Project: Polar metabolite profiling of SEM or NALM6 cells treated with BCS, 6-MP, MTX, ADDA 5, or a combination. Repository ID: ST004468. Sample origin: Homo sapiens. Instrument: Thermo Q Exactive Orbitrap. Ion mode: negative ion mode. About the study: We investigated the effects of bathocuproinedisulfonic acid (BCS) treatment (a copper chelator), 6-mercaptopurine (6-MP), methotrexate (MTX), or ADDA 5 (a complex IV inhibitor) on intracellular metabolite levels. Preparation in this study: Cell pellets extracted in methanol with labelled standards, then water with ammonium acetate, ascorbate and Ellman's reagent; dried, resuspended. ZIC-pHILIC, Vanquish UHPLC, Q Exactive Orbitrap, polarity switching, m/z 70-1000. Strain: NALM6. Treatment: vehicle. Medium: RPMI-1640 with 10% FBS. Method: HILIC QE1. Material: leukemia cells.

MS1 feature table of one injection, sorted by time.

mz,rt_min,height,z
116.072,5.96,3.5e6,-
260.993,5.96,3.4e6,-
123.999,5.96,3.4e6,-
426.938,5.96,3.3e6,-
316.040,5.96,3.2e6,1
246.023,5.96,3.0e6,-
337.042,5.96,2.6e6,1
167.994,5.96,2.5e6,-
373.022,5.96,2.4e6,1
245.030,5.96,2.2e6,-
272.003,5.96,2.2e6,-
355.052,5.96,1.8e6,1
261.010,5.96,1.8e6,-
350.976,5.96,1.6e6,-
212.057,5.96,1.6e6,-
245.016,5.96,1.4e6,-
305.052,5.96,1.1e6,-
379.979,5.96,1.0e6,-
380.987,5.96,1.0e6,-
289.038,5.96,9.2e5,-
335.062,5.96,8.2e5,-
458.903,5.96,7.7e5,-
295.886,5.96,7.6e5,-
365.036,5.96,7.0e5,-
323.062,5.96,6.8e5,-
366.987,5.96,6.5e5,-
113.025,5.96,6.0e5,-
557.023,5.96,5.9e5,-
372.026,5.96,5.6e5,-
217.035,5.96,5.5e5,-
371.874,5.96,5.4e5,-
428.933,5.96,5.4e5,-
254.016,5.96,5.4e5,-
297.883,5.96,5.4e5,-
276.073,5.96,5.3e5,-
259.046,5.96,5.2e5,-
362.042,5.96,4.2e5,-
232.008,5.96,4.0e5,-
154.963,5.96,3.9e5,-
391.033,6.04,4.5e6,-
228.013,6.04,4.4e6,-
555.021,6.04,3.2e6,-
308.982,6.04,1.6e6,-
390.037,6.04,1.4e6,-
226.997,6.04,1.4e6,-
409.044,6.04,9.5e5,-
416.948,6.04,8.8e5,-
229.987,6.04,8.5e5,-
394.939,6.04,8.4e5,-
373.023,6.04,7.6e5,-
394.987,6.04,6.6e5,-
245.016,6.04,5.6e5,-
384.976,6.04,5.0e5,-
319.004,6.04,4.9e5,-
401.058,6.04,4.8e5,-
245.972,6.04,4.3e5,-
75.009,6.07,1.6e6,-
129.031,6.10,5.4e5,-
120.070,6.12,2.0e6,-
812.921,6.12,7.7e5,-
169.008,6.12,5.7e5,-
355.053,6.14,6.8e6,1
337.042,6.14,4.4e6,1
458.903,6.14,5.2e5,-
382.966,6.15,6.5e6,1
363.038,6.15,6.2e6,1
269.040,6.15,4.3e6,1
363.997,6.15,3.9e6,-
291.036,6.15,3.1e6,1
335.044,6.15,2.9e6,1
245.031,6.15,2.3e6,1
537.010,6.15,1.9e6,1
276.988,6.15,1.7e6,-
426.938,6.15,1.6e6,1
274.057,6.15,1.4e6,-
362.042,6.15,1.3e6,-
432.061,6.15,1.2e6,-
260.993,6.15,1.1e6,1
465.070,6.15,9.7e5,-
348.030,6.15,9.1e5,-
316.040,6.15,8.7e5,-
261.043,6.15,8.1e5,-
556.024,6.15,7.9e5,-
334.047,6.15,6.5e5,-
527.026,6.15,6.4e5,-
246.023,6.15,6.3e5,-
261.010,6.15,5.7e5,-
293.176,6.15,5.5e5,-
381.050,6.15,5.2e5,-
509.015,6.15,4.8e5,-
345.028,6.15,4.7e5,-
379.979,6.15,4.1e5,-
141.019,6.18,6.1e6,-
256.047,6.20,9.7e5,-
303.084,6.22,1.0e6,-
280.069,6.22,4.6e5,-
333.019,6.23,7.3e6,1
159.011,6.23,6.3e6,-
146.046,6.23,6.2e6,-
493.065,6.23,6.1e6,1
321.001,6.23,5.4e6,-
119.035,6.23,5.4e6,-
161.009,6.23,4.7e6,-
293.052,6.23,4.7e6,1
304.068,6.23,4.6e6,1
123.999,6.23,4.4e6,-
153.020,6.23,4.3e6,-
407.064,6.23,3.9e6,1
87.009,6.23,3.8e6,-
177.041,6.23,3.7e6,-
277.037,6.23,3.7e6,-
397.965,6.23,3.6e6,1
255.063,6.23,3.2e6,1
117.019,6.23,3.2e6,-
452.042,6.23,3.2e6,1
175.025,6.23,3.2e6,-
431.095,6.23,3.2e6,1
300.019,6.23,3.1e6,1
275.041,6.23,3.1e6,1
378.988,6.23,3.0e6,1
207.051,6.23,2.9e6,-
485.080,6.23,2.9e6,1
586.993,6.23,2.9e6,1
120.999,6.23,2.9e6,-
361.023,6.23,2.7e6,-
276.017,6.23,2.7e6,1
350.994,6.23,2.6e6,1
71.014,6.23,2.6e6,-
181.992,6.23,2.5e6,-
291.009,6.23,2.5e6,1
165.067,6.23,2.4e6,-
319.988,6.23,2.4e6,1
505.003,6.23,2.4e6,1
265.057,6.23,2.2e6,-
103.004,6.23,2.2e6,-
247.046,6.23,2.2e6,-
165.997,6.23,2.2e6,-
406.044,6.23,2.2e6,-
307.003,6.23,2.1e6,-
381.970,6.23,1.9e6,-
139.999,6.23,1.9e6,-
303.036,6.23,1.9e6,-
142.015,6.23,1.9e6,-
151.051,6.23,1.8e6,-
217.036,6.23,1.8e6,-
274.026,6.23,1.7e6,-
350.976,6.23,1.7e6,1
287.041,6.23,1.7e6,1
201.982,6.23,1.6e6,-
153.067,6.23,1.6e6,-
307.067,6.23,1.5e6,-
492.069,6.23,1.5e6,-
201.052,6.23,1.5e6,-
113.025,6.23,1.5e6,-
426.938,6.23,1.5e6,-
277.057,6.23,1.5e6,-
154.981,6.23,1.4e6,-
137.036,6.23,1.4e6,-
152.035,6.23,1.4e6,-
155.046,6.23,1.3e6,-
436.046,6.23,1.3e6,-
342.095,6.23,1.3e6,-
159.030,6.23,1.3e6,-
125.024,6.23,1.3e6,-
593.960,6.23,1.3e6,1
203.020,6.23,1.2e6,-
273.062,6.23,1.2e6,-
254.016,6.23,1.2e6,-
413.067,6.23,1.2e6,-
377.054,6.23,1.2e6,-
297.047,6.23,1.2e6,-
305.051,6.23,1.2e6,-
320.044,6.23,1.2e6,-
133.014,6.23,1.1e6,-
273.073,6.23,1.1e6,-
353.009,6.23,1.1e6,-
183.078,6.23,1.1e6,-
351.012,6.23,1.0e6,-
180.013,6.23,1.0e6,-
121.041,6.23,1.0e6,-
279.036,6.23,9.9e5,-
199.025,6.23,9.8e5,-
245.039,6.23,9.8e5,-
116.035,6.23,9.7e5,-
263.041,6.23,9.7e5,-
375.075,6.23,9.6e5,-
333.047,6.23,9.5e5,-
301.068,6.23,9.4e5,-
385.090,6.23,9.2e5,-
317.052,6.23,9.1e5,-
142.023,6.23,8.9e5,-
149.036,6.23,8.8e5,-
187.025,6.23,8.7e5,-
245.972,6.23,8.6e5,-
135.057,6.23,8.5e5,-
183.030,6.23,8.2e5,-
234.034,6.23,8.1e5,-
389.073,6.23,8.0e5,-
193.036,6.23,8.0e5,-
169.014,6.23,7.9e5,-
215.068,6.23,7.9e5,-
406.068,6.23,7.8e5,-
140.035,6.23,7.7e5,-
319.048,6.23,7.5e5,-
229.016,6.23,7.5e5,-
171.041,6.23,7.3e5,-
449.075,6.23,7.2e5,-
216.052,6.23,7.2e5,-
130.999,6.23,7.2e5,-
327.960,6.23,7.2e5,-
229.083,6.23,7.2e5,-
248.078,6.23,7.1e5,-
479.005,6.23,7.1e5,-
181.062,6.23,7.0e5,-
246.062,6.23,7.0e5,-
144.030,6.23,7.0e5,-
360.026,6.23,6.9e5,-
201.088,6.23,6.9e5,-
188.020,6.23,6.8e5,-
557.019,6.23,6.8e5,-
380.057,6.23,6.7e5,-
286.057,6.23,6.4e5,-
571.016,6.23,6.3e5,-
439.046,6.23,6.3e5,-
169.062,6.23,6.3e5,-
289.057,6.23,6.2e5,-
271.058,6.23,6.2e5,-
235.046,6.23,6.2e5,-
161.046,6.23,6.2e5,-
187.098,6.23,6.1e5,-
244.008,6.23,6.0e5,-
291.073,6.23,6.0e5,-
104.035,6.23,6.0e5,-
388.036,6.23,5.9e5,-
688.002,6.23,5.7e5,-
112.012,6.23,5.7e5,-
229.036,6.23,5.6e5,-
307.048,6.23,5.6e5,-
322.997,6.23,5.4e5,-
353.037,6.23,5.4e5,-
364.042,6.23,5.4e5,-
319.068,6.23,5.2e5,-
300.073,6.23,5.2e5,-
386.974,6.23,5.0e5,-
244.047,6.23,5.0e5,-
114.020,6.23,4.8e5,-
157.014,6.23,4.8e5,-
127.040,6.23,4.8e5,-
351.960,6.23,4.7e5,-
284.042,6.23,4.7e5,-
261.010,6.23,4.7e5,-
337.013,6.23,4.6e5,-
347.043,6.23,4.6e5,-
245.078,6.23,4.6e5,-
543.022,6.23,4.6e5,-
413.084,6.23,4.5e5,-
204.052,6.23,4.5e5,-
184.025,6.23,4.4e5,-
258.062,6.23,4.3e5,-
269.078,6.23,4.3e5,-
417.919,6.23,4.3e5,-
563.107,6.23,4.1e5,-
463.055,6.23,4.1e5,-
228.052,6.23,4.1e5,-
379.070,6.23,4.0e5,-
290.967,6.23,3.9e5,-
275.997,6.26,6.8e6,1
188.025,6.26,5.7e6,-
106.023,6.26,5.3e6,-
138.020,6.26,5.2e6,-
269.040,6.26,4.9e6,1
289.029,6.26,4.7e6,1
85.030,6.26,4.6e6,-
106.996,6.26,3.0e6,-
127.004,6.26,2.9e6,-
155.993,6.26,2.5e6,-
138.002,6.26,2.2e6,-
276.988,6.26,2.2e6,-
201.041,6.26,2.0e6,-
107.024,6.26,1.7e6,-
118.015,6.26,1.5e6,-
203.037,6.26,1.2e6,-
72.993,6.26,1.1e6,-
123.057,6.26,1.1e6,-
316.040,6.26,1.1e6,-
406.993,6.26,1.0e6,-
253.002,6.26,9.1e5,-
394.939,6.26,8.3e5,-
213.041,6.26,7.8e5,-
168.013,6.26,7.6e5,-
185.987,6.26,7.2e5,-
373.023,6.26,7.2e5,-
246.024,6.26,6.7e5,-
360.996,6.26,6.2e5,-
161.036,6.26,6.0e5,-
183.041,6.26,6.0e5,-
293.177,6.26,5.9e5,-
412.958,6.26,5.8e5,-
317.024,6.26,5.7e5,-
73.030,6.26,5.6e5,-
156.030,6.26,5.4e5,-
181.026,6.26,5.4e5,-
285.034,6.26,5.1e5,-
245.016,6.26,5.0e5,-
132.030,6.26,4.9e5,-
137.024,6.26,4.9e5,-
416.948,6.26,4.8e5,-
315.017,6.26,4.6e5,-
139.051,6.26,4.5e5,-
425.989,6.26,4.5e5,-
245.999,6.26,4.5e5,-
274.481,6.26,4.3e5,-
179.046,6.26,4.1e5,-
296.476,6.26,4.0e5,-
259.027,6.26,3.9e5,-
458.903,6.26,3.9e5,-
258.985,6.28,3.1e6,-
229.987,6.28,1.1e6,-
109.041,6.28,1.0e6,-
105.015,6.28,9.6e5,-
489.008,6.28,8.6e5,-
231.014,6.28,6.1e5,-
429.080,6.28,4.7e5,-
329.100,6.28,3.9e5,-
319.004,6.28,3.9e5,-
190.094,6.31,5.5e6,-
180.067,6.31,3.6e6,1
192.052,6.31,2.4e6,-
88.988,6.31,2.0e6,-
113.996,6.31,5.2e5,-
197.031,6.31,4.9e5,-
186.087,6.31,4.9e5,-
228.013,6.34,3.9e6,-
323.063,6.34,3.3e6,1
322.003,6.34,3.3e6,1
230.011,6.34,2.9e6,-
228.997,6.34,2.7e6,1
259.985,6.34,2.6e6,1
259.046,6.34,1.8e6,-
259.978,6.34,1.8e6,-
241.021,6.34,1.4e6,-
230.067,6.34,1.2e6,-
131.018,6.34,1.2e6,-
227.068,6.34,1.2e6,-
302.052,6.34,1.1e6,-
150.002,6.34,9.9e5,-
243.051,6.34,9.9e5,-
272.089,6.34,8.8e5,-
242.029,6.34,8.3e5,-
275.980,6.34,7.8e5,-
229.959,6.34,7.7e5,-
291.975,6.34,7.6e5,-
292.068,6.34,7.1e5,-
428.077,6.34,7.0e5,-
307.970,6.34,7.0e5,-
321.047,6.34,6.9e5,-
320.063,6.34,6.9e5,-
397.042,6.34,6.9e5,1
123.015,6.34,6.1e5,-
214.036,6.34,5.5e5,-
202.036,6.34,4.9e5,-
313.105,6.34,4.5e5,-
289.057,6.34,4.4e5,-
303.975,6.34,4.3e5,-
151.996,6.39,4.5e5,-
174.017,6.44,6.9e5,-
304.037,6.47,2.9e6,-
130.022,6.47,1.1e6,-
364.053,6.47,1.1e6,-
230.067,6.47,1.0e6,-
320.044,6.47,7.9e5,-
151.996,6.47,7.1e5,-
406.993,6.47,4.6e5,1
234.062,6.47,4.5e5,-
586.993,6.49,1.9e6,-
431.078,6.49,1.8e6,1
270.008,6.49,1.8e6,1
461.076,6.49,1.3e6,1
405.048,6.49,4.2e5,-
262.057,6.50,1.2e6,-
255.233,6.50,1.0e6,-
323.043,6.50,9.6e5,1
549.988,6.50,7.4e5,1
322.981,6.50,5.3e5,-
216.015,6.50,4.4e5,-
98.025,6.52,9.9e5,-
85.004,6.55,1.1e6,-
283.265,6.55,6.1e5,-
229.036,6.55,4.5e5,-
140.035,6.55,4.4e5,-
257.031,6.57,1.6e6,1
403.061,6.58,3.7e6,1
165.041,6.58,3.7e6,-
320.063,6.58,3.3e6,1
390.050,6.58,2.8e6,1
153.031,6.58,1.9e6,-
406.044,6.58,1.8e6,1
86.025,6.58,1.8e6,-
110.025,6.58,1.5e6,-
100.041,6.58,1.3e6,-
